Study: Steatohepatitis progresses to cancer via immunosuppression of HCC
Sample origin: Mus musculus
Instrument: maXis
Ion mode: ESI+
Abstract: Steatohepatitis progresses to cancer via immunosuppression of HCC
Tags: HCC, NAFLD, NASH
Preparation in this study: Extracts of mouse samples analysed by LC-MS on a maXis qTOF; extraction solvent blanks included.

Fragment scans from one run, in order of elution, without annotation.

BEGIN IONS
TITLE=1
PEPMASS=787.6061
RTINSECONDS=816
104.1069 22
146.9801 117
164.0072 22
166.0654 32
184.0721 999
185.0749 85
600.5146 24
601.5102 32
606.6147 25
624.6318 23
783.5690 104
783.6736 23
783.8763 34
784.2039 23
784.5774 102
785.5775 22
787.6017 84
END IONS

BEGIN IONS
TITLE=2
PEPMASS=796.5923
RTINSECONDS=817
133.0863 75
135.1147 119
164.0074 127
184.0714 380
185.0744 194
187.1422 114
277.2065 92
351.1192 97
361.2666 159
377.2253 80
473.1703 89
631.4840 97
651.4399 77
655.1993 75
655.5667 999
656.5651 733
666.4914 89
792.5627 181
793.5671 102
794.5143 82
794.6036 144
796.5901 490
END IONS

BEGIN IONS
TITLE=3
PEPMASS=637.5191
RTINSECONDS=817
110.0337 88
123.0382 57
210.9998 53
241.0702 53
243.2115 55
276.8959 60
309.2692 168
330.2520 770
335.2832 53
385.9798 55
433.3756 57
528.5009 62
573.5325 66
590.5392 70
617.5574 64
619.5557 53
634.5000 68
634.6524 66
635.4089 59
635.5151 152
635.9718 62
637.5182 999
END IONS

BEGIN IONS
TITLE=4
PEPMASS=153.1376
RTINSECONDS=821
94.0642 77
153.1377 999
END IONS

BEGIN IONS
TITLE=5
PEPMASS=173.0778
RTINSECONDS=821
149.9359 63
173.0781 999
END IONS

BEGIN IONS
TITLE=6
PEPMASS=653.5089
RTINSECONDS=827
97.1008 44
123.1120 49
130.0686 46
223.2412 46
233.1470 49
233.2171 57
261.2100 56
282.2835 54
287.1532 44
289.1745 101
300.2858 74
307.2660 109
346.2418 59
347.2505 63
590.5207 54
615.5209 133
629.8190 56
633.5616 153
638.5980 59
650.5286 74
651.4981 224
653.5094 999
END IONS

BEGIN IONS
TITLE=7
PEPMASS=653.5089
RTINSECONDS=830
166.1731 31
187.1508 37
194.1279 68
199.2438 30
209.1242 32
247.1636 61
264.2625 42
276.2411 32
287.2307 30
307.2625 40
308.2616 54
309.2683 53
344.2249 36
345.2235 37
346.2444 49
347.2578 34
615.4854 33
633.5463 68
634.6238 39
638.6265 47
651.5104 47
653.5139 999
END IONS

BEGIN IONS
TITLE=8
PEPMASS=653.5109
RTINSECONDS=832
173.1374 22
233.1470 33
239.2541 24
243.2136 24
247.1625 51
250.2519 34
273.1904 33
275.1584 26
282.2737 32
307.2381 33
307.2603 30
308.2615 26
330.2568 26
346.2437 41
348.2558 25
587.5115 30
590.5227 25
615.5297 61
634.6089 24
638.6237 29
651.4904 69
653.5095 999
END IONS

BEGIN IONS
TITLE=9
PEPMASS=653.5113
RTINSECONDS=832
137.1374 25
166.0995 26
180.1125 26
190.8939 31
205.1543 24
212.1359 25
247.1712 29
258.1908 24
265.2364 26
271.1289 34
283.2755 28
289.1704 29
300.2746 28
307.2616 72
346.2452 58
377.2479 36
451.4452 25
582.3948 25
615.5439 56
616.5451 34
651.4807 71
653.5109 999
END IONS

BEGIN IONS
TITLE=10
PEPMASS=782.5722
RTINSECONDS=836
86.0966 40
87.1002 36
125.0002 29
146.9816 392
184.0726 999
239.2378 40
577.5204 125
578.5325 73
598.5576 39
599.5051 188
600.5054 71
639.5331 25
722.4780 23
723.4937 195
724.4963 106
725.5123 30
737.5094 30
778.5272 26
779.5219 37
779.6517 23
780.5529 23
782.5724 852
END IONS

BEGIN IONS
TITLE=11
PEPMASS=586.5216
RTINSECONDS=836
111.1141 56
137.0972 65
137.1303 51
149.1306 67
185.1313 51
197.1312 51
205.1871 58
217.1546 51
237.1501 51
257.2260 78
271.2418 60
275.1976 49
279.2478 87
303.2318 62
312.2399 47
313.3184 47
363.3332 51
419.3911 47
445.3232 51
548.6325 47
584.4828 62
586.5237 999
END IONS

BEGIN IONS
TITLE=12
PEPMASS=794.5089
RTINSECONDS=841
122.0994 76
167.9785 87
175.1426 76
182.9789 89
184.0721 420
185.9901 87
258.0442 87
262.1523 82
345.2370 169
447.2242 105
649.5201 100
655.5635 225
657.5267 80
702.7587 73
723.5355 178
725.5511 93
744.8664 76
790.5786 87
791.6205 134
791.6790 116
792.5604 134
794.5110 999
END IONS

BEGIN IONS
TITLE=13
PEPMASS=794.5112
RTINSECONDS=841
184.0714 249
226.0159 48
345.2587 43
347.2553 51
361.2775 41
389.2666 38
497.5972 40
553.3535 61
637.5125 38
651.5367 66
652.5353 73
655.5638 120
666.4906 46
723.5872 40
725.5489 64
751.4771 71
764.1436 42
790.5328 45
791.6083 125
792.5040 53
792.5647 154
794.5094 999
END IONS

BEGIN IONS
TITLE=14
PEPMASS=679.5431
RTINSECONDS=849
85.0885 22
127.1523 23
128.0436 25
297.3299 21
300.2698 20
309.2758 22
498.5259 26
537.4888 166
538.4858 36
579.5483 24
588.4956 22
609.4874 26
612.5184 30
613.5011 31
616.5587 38
620.4342 22
659.6024 26
676.6129 38
677.4321 100
677.5060 54
678.0159 23
679.5474 999
END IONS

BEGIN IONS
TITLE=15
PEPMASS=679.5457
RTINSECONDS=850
159.1154 23
161.0266 24
197.0840 31
281.1508 21
292.1051 21
435.3473 22
463.4208 24
505.4492 28
537.4866 48
537.5513 31
538.5063 49
607.4616 26
607.5632 21
617.5530 28
629.6696 27
631.3901 28
637.0258 28
672.3729 31
676.6212 48
677.4050 79
677.4955 27
679.5464 999
END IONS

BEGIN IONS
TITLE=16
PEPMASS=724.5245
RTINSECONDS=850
123.1132 140
159.0999 140
164.0054 205
175.1125 157
184.0708 515
203.1785 148
279.2708 249
361.2724 615
362.2983 148
364.2665 214
365.2613 301
478.3370 144
484.2839 161
583.5088 545
584.5253 140
585.4894 140
654.5036 157
663.4427 170
664.5601 188
721.5975 353
722.4701 297
724.5326 999
END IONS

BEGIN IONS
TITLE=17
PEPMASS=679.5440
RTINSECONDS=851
163.1494 32
201.1286 31
217.0785 37
265.1040 41
266.2487 31
281.0357 37
281.2715 36
310.8571 33
339.2551 60
350.2338 33
371.2810 36
387.3349 29
492.4240 45
537.4921 242
538.4987 32
561.4991 42
618.5162 42
632.5316 33
676.7759 41
677.3969 69
677.9307 44
679.5465 999
END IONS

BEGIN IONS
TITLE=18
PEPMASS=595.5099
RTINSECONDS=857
97.1004 49
111.0817 49
112.0842 49
142.9385 106
151.1407 47
263.2328 61
265.2429 43
265.2710 47
293.2839 51
321.2348 71
339.2913 53
354.3900 63
432.4164 57
492.5547 85
499.4121 51
505.4429 53
576.5704 51
592.4115 43
592.4918 81
593.3327 45
593.4808 47
595.5082 999
END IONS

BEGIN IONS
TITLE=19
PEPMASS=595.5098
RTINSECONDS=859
119.0880 27
121.0940 31
142.9340 31
143.9379 26
239.2418 20
254.2864 28
264.2384 27
266.2476 37
267.2486 20
282.2648 26
351.1768 30
353.3572 33
436.2875 44
449.4932 28
495.9002 23
575.5668 27
591.2039 26
592.4797 32
592.5127 64
593.4841 21
593.6133 26
595.5104 999
END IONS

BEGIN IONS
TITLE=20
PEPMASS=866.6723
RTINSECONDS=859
86.0971 25
124.9441 18
146.9860 27
184.0703 29
226.9511 34
265.2719 24
275.1668 21
283.2744 21
315.2072 21
502.3334 29
617.5167 36
687.5692 21
730.1638 25
796.5288 33
810.5382 32
862.6641 29
862.7249 22
863.5226 28
863.5974 29
864.5925 25
864.7042 22
866.6705 999
END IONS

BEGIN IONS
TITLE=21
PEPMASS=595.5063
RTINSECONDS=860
135.1229 32
142.9352 66
254.2665 41
293.2977 31
295.2652 34
319.6711 30
320.2176 31
334.2493 46
422.4484 38
462.1929 25
492.5604 28
503.2999 27
513.3062 27
529.4952 73
575.5168 107
575.8123 28
576.5516 25
592.3663 32
592.4932 132
593.4525 35
593.5075 55
595.5068 999
END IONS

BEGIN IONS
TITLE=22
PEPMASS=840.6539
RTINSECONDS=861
175.1078 21
184.0713 123
252.2619 24
254.2788 25
262.9313 24
264.2704 50
265.2524 45
282.2784 96
300.2890 69
554.8649 28
599.4927 21
646.6079 60
664.6268 163
665.6299 119
682.6329 275
683.6230 89
836.6098 35
837.5492 27
837.6060 25
837.6523 24
838.6423 59
840.6518 999
END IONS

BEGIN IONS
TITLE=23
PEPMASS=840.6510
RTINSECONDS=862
167.1764 26
184.0724 209
252.2678 29
264.2688 120
265.2502 50
282.2749 134
283.2832 25
300.2834 34
382.3586 40
469.3462 26
646.6108 59
664.6227 147
665.6214 76
682.6324 262
683.6349 79
684.6615 25
728.4850 25
836.6700 38
837.6124 46
838.5652 37
838.6160 73
840.6526 999
END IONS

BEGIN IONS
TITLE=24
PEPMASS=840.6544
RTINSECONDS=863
135.0876 26
184.0714 240
185.0681 40
197.1787 28
264.2633 41
265.2531 35
282.2800 97
300.2896 38
313.2758 26
554.8732 27
578.5243 24
618.4941 31
628.6057 47
646.6140 31
664.6158 233
665.6227 47
682.6364 248
683.6299 60
817.0361 34
837.5283 31
838.6304 27
840.6570 999
END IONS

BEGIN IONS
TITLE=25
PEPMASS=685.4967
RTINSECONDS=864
88.0547 47
95.0864 66
226.2684 45
231.1319 44
251.1199 37
261.1906 42
264.2355 35
289.1699 44
313.2828 40
339.2825 35
425.3973 38
537.3599 35
573.5217 35
587.4563 37
589.3094 51
617.4119 44
617.4478 129
617.5106 999
618.5153 532
650.5547 37
682.5594 49
683.5526 131
END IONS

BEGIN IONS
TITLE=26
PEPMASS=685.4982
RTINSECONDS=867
90.9747 87
170.0727 30
184.9474 27
231.9499 28
264.1618 42
281.2990 25
317.2367 33
417.3583 36
546.4315 30
563.4894 30
571.4960 25
573.5091 40
617.3799 28
617.5085 999
618.5184 148
619.4620 27
619.5107 90
682.4840 28
682.5436 67
683.5165 45
683.5464 84
683.5896 70
END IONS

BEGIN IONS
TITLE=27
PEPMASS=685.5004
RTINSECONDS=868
90.9747 68
263.1560 48
303.2212 29
318.3029 29
339.2834 49
363.7892 31
414.2317 58
424.1873 41
527.4790 32
532.4665 34
617.4433 49
617.5081 999
618.3619 51
618.5150 384
619.5161 58
636.5089 31
643.4819 31
672.6704 49
682.5294 80
683.4415 65
683.5624 161
685.4918 99
END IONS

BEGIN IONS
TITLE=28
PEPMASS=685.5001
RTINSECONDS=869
90.9771 81
101.0714 47
220.8887 62
221.1158 43
237.1792 38
266.2542 45
271.2054 81
324.2891 43
347.2766 62
379.2410 45
578.5419 57
617.4391 106
617.5109 999
618.4569 41
618.5134 364
618.5869 43
619.5076 57
681.5280 90
682.5532 70
682.6288 49
683.4656 70
683.5552 256
END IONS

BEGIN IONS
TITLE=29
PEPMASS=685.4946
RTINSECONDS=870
101.0686 129
169.1183 52
175.1329 55
219.2060 55
261.2285 97
303.1913 69
313.2691 57
339.2813 69
380.2337 55
405.3595 55
415.3652 59
617.5054 999
618.5132 657
618.8456 55
619.4189 55
619.5195 139
680.4681 52
682.5470 164
683.5031 52
683.5566 379
683.6349 64
685.4934 121
END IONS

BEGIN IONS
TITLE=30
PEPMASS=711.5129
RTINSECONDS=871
90.9753 64
176.9927 30
181.7818 42
203.1238 29
215.1282 29
302.0190 31
331.2582 29
340.2826 25
352.2673 27
359.2822 27
361.2686 29
388.3594 46
403.3156 25
523.5010 29
583.5373 34
642.8439 46
643.5266 999
644.1887 25
644.5295 613
645.2495 23
645.5490 101
709.5464 40
END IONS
